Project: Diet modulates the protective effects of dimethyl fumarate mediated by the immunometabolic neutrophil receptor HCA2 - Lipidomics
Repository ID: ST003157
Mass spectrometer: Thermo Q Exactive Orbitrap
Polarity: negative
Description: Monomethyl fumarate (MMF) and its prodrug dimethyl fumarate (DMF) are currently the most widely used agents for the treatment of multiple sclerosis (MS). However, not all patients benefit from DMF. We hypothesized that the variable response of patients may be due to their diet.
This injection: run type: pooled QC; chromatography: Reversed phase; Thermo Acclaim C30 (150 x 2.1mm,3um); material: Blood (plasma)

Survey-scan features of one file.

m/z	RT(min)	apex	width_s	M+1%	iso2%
492.347	5.37	9.1e4	9	38	-
552.369	5.37	5.2e4	11	22	-
582.416	5.40	8.0e4	11	31	9
422.308	5.42	1.1e5	9	31	-
509.332	5.44	1.0e5	8	29	-
494.363	5.50	1.1e5	10	29	-
463.323	5.50	4.2e4	10	33	-
698.480	5.50	3.8e4	10	47	-
480.311	5.50	3.8e4	11	-	-
660.508	5.53	4.5e4	8	42	-
706.514	5.53	3.9e4	8	42	-
427.323	5.55	4.1e4	8	33	-
1277.726	5.58	9.3e4	9	71	26
1231.720	5.58	4.7e4	9	-	-
735.509	5.58	3.9e4	9	-	-
1345.714	5.58	3.6e4	6	-	-
590.448	5.60	1.5e5	27	-	-
1250.738	5.65	5.0e4	4	-	-
634.474	5.65	4.2e4	6	-	-
738.892	5.65	4.0e4	20	-	-
809.370	5.68	1.5e5	12	-	-
877.359	5.68	1.1e5	6	-	-
615.946	5.68	6.4e4	56	-	-
673.395	5.71	4.5e5	8	-	-
741.382	5.71	2.0e5	8	-	-
759.492	5.71	1.9e5	11	55	-
895.466	5.71	1.7e5	11	51	-
827.479	5.71	1.6e5	11	55	-
561.324	5.71	1.2e5	6	-	-
588.431	5.71	1.1e5	10	-	-
724.875	5.71	9.7e4	35	-	-
998.443	5.73	2.0e5	10	-	-
963.454	5.73	1.9e5	9	-	-
1066.430	5.73	1.7e5	10	-	-
1212.433	5.73	1.6e5	10	-	-
1031.442	5.73	1.5e5	7	-	-
459.327	5.73	7.4e4	17	-	-
311.169	5.73	6.8e4	34	-	-
821.498	5.77	4.2e5	7	45	-
803.533	5.77	3.5e5	8	-	-
